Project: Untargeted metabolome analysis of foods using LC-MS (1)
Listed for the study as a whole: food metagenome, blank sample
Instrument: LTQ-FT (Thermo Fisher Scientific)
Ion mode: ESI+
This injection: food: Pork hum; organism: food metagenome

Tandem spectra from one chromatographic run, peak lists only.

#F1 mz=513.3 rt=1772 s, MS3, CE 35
|| mz || height ||
|| 198.0 || 14 ||
|| 215.4 || 5 ||
|| 226.1 || 12 ||
|| 285.0 || 16 ||
|| 307.4 || 21 ||
|| 314.8 || 8 ||
|| 322.9 || 8 ||
|| 328.9 || 8 ||
|| 337.0 || 10 ||
|| 364.0 || 9 ||
|| 414.8 || 8 ||
|| 449.3 || 10 ||
|| 468.3 || 14 ||
|| 478.1 || 53 ||
|| 495.0 || 94 ||
|| 496.1 || 100 ||

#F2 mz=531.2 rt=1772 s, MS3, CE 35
|| mz || height ||
|| 217.2 || 8 ||
|| 300.6 || 10 ||
|| 303.3 || 5 ||
|| 382.4 || 7 ||
|| 406.5 || 17 ||
|| 412.3 || 13 ||
|| 417.2 || 11 ||
|| 495.4 || 4 ||
|| 496.5 || 12 ||
|| 513.2 || 100 ||
|| 514.4 || 14 ||

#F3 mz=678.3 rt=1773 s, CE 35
|| mz || height ||
|| 298.2 || 5 ||
|| 399.3 || 6 ||
|| 418.3 || 10 ||
|| 436.1 || 8 ||
|| 437.2 || 11 ||
|| 462.1 || 5 ||
|| 495.1 || 13 ||
|| 503.2 || 6 ||
|| 513.1 || 99 ||
|| 514.2 || 10 ||
|| 531.2 || 100 ||
|| 551.2 || 4 ||
|| 631.5 || 8 ||
|| 660.4 || 16 ||
|| 661.4 || 9 ||
|| 667.4 || 5 ||
|| 670.1 || 4 ||

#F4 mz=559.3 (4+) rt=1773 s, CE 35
|| mz || height ||
|| 526.6 || 11 ||
|| 550.9 || 10 ||
|| 583.1 || 34 ||
|| 620.8 || 27 ||
|| 658.6 || 28 ||
|| 659.4 || 8 ||
|| 696.2 || 5 ||
|| 702.0 || 100 ||
|| 1801.2 || 5 ||
|| 1866.6 || 6 ||
|| 1916.2 || 9 ||
|| 1920.6 || 10 ||
|| 1938.2 || 6 ||
|| 1940.9 || 32 ||
|| 1948.1 || 30 ||
|| 1956.9 || 6 ||
|| 1957.7 || 5 ||
|| 1958.7 || 10 ||
|| 1965.9 || 34 ||
|| 1976.7 || 6 ||
|| 1980.7 || 18 ||
|| 1981.5 || 45 ||
|| 1982.9 || 21 ||
|| 1983.7 || 39 ||
|| 1985.6 || 11 ||
|| 1988.4 || 7 ||
|| 1992.1 || 12 ||
|| 1996.1 || 10 ||

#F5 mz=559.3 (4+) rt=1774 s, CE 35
|| mz || height ||
|| 431.9 || 6 ||
|| 506.9 || 5 ||
|| 526.5 || 12 ||
|| 550.1 || 6 ||
|| 551.1 || 9 ||
|| 583.1 || 34 ||
|| 620.7 || 24 ||
|| 658.7 || 25 ||
|| 701.8 || 85 ||
|| 1849.1 || 22 ||
|| 1914.8 || 10 ||
|| 1922.0 || 7 ||
|| 1940.6 || 21 ||
|| 1942.7 || 15 ||
|| 1949.4 || 73 ||
|| 1950.7 || 11 ||
|| 1955.2 || 9 ||
|| 1957.5 || 6 ||
|| 1959.9 || 9 ||
|| 1968.4 || 8 ||
|| 1972.4 || 5 ||
|| 1975.6 || 24 ||
|| 1982.5 || 6 ||
|| 1985.1 || 6 ||
|| 1986.2 || 11 ||
|| 1990.2 || 100 ||
|| 1991.3 || 7 ||
|| 1995.2 || 10 ||

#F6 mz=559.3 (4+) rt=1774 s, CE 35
|| mz || height ||
|| 526.3 || 7 ||
|| 550.1 || 9 ||
|| 583.0 || 17 ||
|| 583.7 || 7 ||
|| 620.8 || 23 ||
|| 658.8 || 18 ||
|| 701.7 || 33 ||
|| 702.3 || 26 ||
|| 1828.9 || 8 ||
|| 1848.6 || 9 ||
|| 1916.4 || 6 ||
|| 1917.0 || 7 ||
|| 1919.3 || 15 ||
|| 1920.2 || 56 ||
|| 1929.8 || 8 ||
|| 1934.0 || 36 ||
|| 1951.9 || 15 ||
|| 1958.7 || 21 ||
|| 1962.1 || 11 ||
|| 1968.4 || 6 ||
|| 1973.3 || 33 ||
|| 1976.9 || 38 ||
|| 1978.1 || 6 ||
|| 1986.5 || 5 ||
|| 1991.5 || 100 ||
|| 1992.8 || 10 ||
|| 1997.6 || 6 ||
|| 1999.6 || 8 ||

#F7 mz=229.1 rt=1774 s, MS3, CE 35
|| mz || height ||
|| 182.9 || 25 ||
|| 187.0 || 16 ||
|| 201.1 || 34 ||
|| 210.9 || 100 ||
|| 212.1 || 42 ||

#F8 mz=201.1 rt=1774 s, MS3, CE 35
|| mz || height ||
|| 85.9 || 28 ||
|| 138.0 || 9 ||
|| 141.0 || 13 ||
|| 156.0 || 9 ||
|| 183.1 || 100 ||
|| 184.0 || 15 ||

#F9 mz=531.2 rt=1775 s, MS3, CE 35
|| mz || height ||
|| 215.9 || 22 ||
|| 330.0 || 5 ||
|| 430.2 || 17 ||
|| 503.1 || 7 ||
|| 513.4 || 100 ||
|| 514.2 || 14 ||

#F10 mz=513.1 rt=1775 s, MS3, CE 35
|| mz || height ||
|| 216.2 || 5 ||
|| 217.0 || 5 ||
|| 285.4 || 8 ||
|| 297.4 || 13 ||
|| 298.1 || 23 ||
|| 313.3 || 6 ||
|| 315.3 || 10 ||
|| 331.2 || 5 ||
|| 381.0 || 11 ||
|| 382.2 || 7 ||
|| 399.0 || 13 ||
|| 412.3 || 8 ||
|| 485.2 || 12 ||
|| 495.3 || 100 ||
|| 496.2 || 64 ||

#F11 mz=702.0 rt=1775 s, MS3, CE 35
|| mz || height ||
|| 226.0 || 7 ||
|| 258.0 || 8 ||
|| 365.4 || 9 ||
|| 464.3 || 7 ||
|| 488.9 || 5 ||
|| 519.5 || 14 ||
|| 547.6 || 8 ||
|| 596.8 || 29 ||
|| 615.0 || 27 ||
|| 620.1 || 9 ||
|| 620.9 || 23 ||
|| 625.5 || 11 ||
|| 631.0 || 21 ||
|| 640.9 || 23 ||
|| 645.6 || 36 ||
|| 647.2 || 17 ||
|| 658.9 || 21 ||
|| 664.0 || 100 ||
|| 664.7 || 24 ||
|| 669.0 || 21 ||
|| 671.6 || 17 ||
|| 682.8 || 21 ||
|| 684.4 || 29 ||
|| 686.8 || 98 ||
|| 690.5 || 27 ||
|| 692.2 || 57 ||

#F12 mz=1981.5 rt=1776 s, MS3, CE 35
|| mz || height ||
|| 1647.0 || 6 ||
|| 1758.5 || 13 ||
|| 1836.5 || 7 ||
|| 1872.3 || 9 ||
|| 1874.8 || 11 ||
|| 1880.0 || 7 ||
|| 1887.2 || 6 ||
|| 1927.9 || 26 ||
|| 1932.1 || 8 ||
|| 1934.9 || 13 ||
|| 1936.0 || 5 ||
|| 1940.5 || 12 ||
|| 1945.6 || 9 ||
|| 1953.0 || 8 ||
|| 1955.4 || 12 ||
|| 1959.8 || 100 ||
|| 1965.8 || 22 ||
|| 1969.3 || 16 ||
|| 1970.4 || 9 ||
|| 1973.2 || 44 ||
|| 1978.0 || 6 ||
|| 1981.2 || 5 ||

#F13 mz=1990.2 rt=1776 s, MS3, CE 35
|| mz || height ||
|| 1447.0 || 6 ||
|| 1872.4 || 7 ||
|| 1879.1 || 7 ||
|| 1880.5 || 29 ||
|| 1882.7 || 7 ||
|| 1890.4 || 39 ||
|| 1912.0 || 8 ||
|| 1924.0 || 7 ||
|| 1930.5 || 73 ||
|| 1931.7 || 20 ||
|| 1935.3 || 27 ||
|| 1939.8 || 15 ||
|| 1942.8 || 39 ||
|| 1944.4 || 47 ||
|| 1949.3 || 7 ||
|| 1951.9 || 12 ||
|| 1957.6 || 26 ||
|| 1959.0 || 39 ||
|| 1960.0 || 12 ||
|| 1969.1 || 29 ||
|| 1971.3 || 13 ||
|| 1973.7 || 18 ||
|| 1977.3 || 23 ||
|| 1980.2 || 8 ||
|| 1982.3 || 14 ||
|| 1983.7 || 28 ||
|| 1986.0 || 8 ||
|| 1988.5 || 100 ||

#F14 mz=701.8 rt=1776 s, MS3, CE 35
|| mz || height ||
|| 340.7 || 15 ||
|| 457.1 || 13 ||
|| 535.7 || 10 ||
|| 578.0 || 7 ||
|| 590.7 || 9 ||
|| 606.6 || 7 ||
|| 614.6 || 23 ||
|| 620.5 || 11 ||
|| 621.4 || 17 ||
|| 629.5 || 24 ||
|| 630.9 || 10 ||
|| 643.0 || 9 ||
|| 647.1 || 26 ||
|| 650.1 || 14 ||
|| 653.2 || 8 ||
|| 655.9 || 9 ||
|| 656.9 || 17 ||
|| 657.7 || 16 ||
|| 658.8 || 45 ||
|| 662.7 || 8 ||
|| 663.7 || 40 ||
|| 664.5 || 7 ||
|| 668.9 || 11 ||
|| 671.5 || 10 ||
|| 687.2 || 11 ||
|| 690.0 || 100 ||
|| 690.6 || 12 ||
|| 692.3 || 14 ||

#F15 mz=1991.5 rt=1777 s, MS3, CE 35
|| mz || height ||
|| 1852.5 || 13 ||
|| 1871.2 || 32 ||
|| 1873.8 || 28 ||
|| 1879.2 || 19 ||
|| 1890.8 || 22 ||
|| 1898.5 || 36 ||
|| 1908.6 || 21 ||
|| 1915.4 || 19 ||
|| 1917.0 || 24 ||
|| 1919.9 || 75 ||
|| 1922.4 || 16 ||
|| 1923.9 || 29 ||
|| 1929.0 || 51 ||
|| 1931.8 || 20 ||
|| 1936.6 || 27 ||
|| 1940.3 || 29 ||
|| 1941.0 || 100 ||
|| 1946.7 || 14 ||
|| 1954.1 || 34 ||
|| 1957.3 || 71 ||
|| 1959.4 || 14 ||
|| 1961.6 || 37 ||
|| 1962.8 || 37 ||
|| 1963.5 || 21 ||
|| 1974.8 || 20 ||
|| 1976.8 || 42 ||
|| 1977.9 || 54 ||
|| 1983.5 || 39 ||

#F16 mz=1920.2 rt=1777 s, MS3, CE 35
|| mz || height ||
|| 1706.2 || 100 ||
|| 1773.4 || 8 ||
|| 1785.5 || 7 ||
|| 1788.7 || 7 ||
|| 1798.5 || 23 ||
|| 1801.2 || 8 ||
|| 1808.6 || 10 ||
|| 1816.3 || 12 ||
|| 1825.9 || 14 ||
|| 1828.2 || 9 ||
|| 1829.3 || 27 ||
|| 1837.1 || 52 ||
|| 1852.8 || 7 ||
|| 1859.4 || 18 ||
|| 1866.1 || 38 ||
|| 1872.7 || 14 ||
|| 1873.6 || 10 ||
|| 1877.4 || 8 ||
|| 1883.3 || 18 ||
|| 1885.2 || 14 ||
|| 1890.1 || 44 ||
|| 1891.1 || 8 ||
|| 1900.4 || 40 ||
|| 1906.4 || 30 ||
|| 1907.1 || 16 ||
|| 1909.7 || 9 ||
|| 1910.9 || 16 ||
|| 1912.3 || 16 ||

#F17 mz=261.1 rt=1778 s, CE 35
|| mz || height ||
|| 243.1 || 100 ||

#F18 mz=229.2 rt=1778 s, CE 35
|| mz || height ||
|| 69.9 || 5 ||
|| 116.0 || 100 ||
|| 183.1 || 7 ||

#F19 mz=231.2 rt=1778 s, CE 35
|| mz || height ||
|| 86.0 || 100 ||
|| 117.9 || 6 ||
|| 185.1 || 47 ||
|| 213.1 || 38 ||
|| 222.1 || 6 ||

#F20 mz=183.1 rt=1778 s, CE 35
|| mz || height ||
|| 129.0 || 10 ||
|| 141.9 || 17 ||
|| 146.9 || 55 ||
|| 165.0 || 100 ||

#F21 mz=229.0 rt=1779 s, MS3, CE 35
|| mz || height ||
|| 183.0 || 24 ||
|| 187.0 || 19 ||
|| 201.1 || 30 ||
|| 210.8 || 100 ||
|| 212.0 || 44 ||

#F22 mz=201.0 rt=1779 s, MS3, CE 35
|| mz || height ||
|| 85.9 || 22 ||
|| 138.0 || 11 ||
|| 141.1 || 28 ||
|| 156.0 || 15 ||
|| 183.0 || 100 ||
|| 183.9 || 15 ||

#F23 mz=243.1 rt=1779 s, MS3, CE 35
|| mz || height ||
|| 132.0 || 9 ||
|| 197.1 || 100 ||
|| 225.1 || 97 ||

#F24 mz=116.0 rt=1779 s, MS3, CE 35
|| mz || height ||
|| 69.9 || 100 ||

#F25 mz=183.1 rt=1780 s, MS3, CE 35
|| mz || height ||
|| 69.9 || 100 ||

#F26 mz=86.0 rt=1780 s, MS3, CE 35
|| mz || height ||
|| 69.1 || 100 ||

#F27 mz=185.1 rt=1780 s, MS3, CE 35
|| mz || height ||
|| 72.0 || 100 ||
|| 86.3 || 56 ||
|| 157.3 || 38 ||

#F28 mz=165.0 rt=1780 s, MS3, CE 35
|| mz || height ||
|| 111.0 || 5 ||
|| 129.0 || 29 ||
|| 146.9 || 100 ||

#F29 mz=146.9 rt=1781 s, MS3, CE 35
|| mz || height ||
|| 68.9 || 73 ||
|| 102.9 || 55 ||
|| 128.9 || 90 ||
|| 141.6 || 100 ||

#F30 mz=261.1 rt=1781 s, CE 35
|| mz || height ||
|| 243.1 || 100 ||
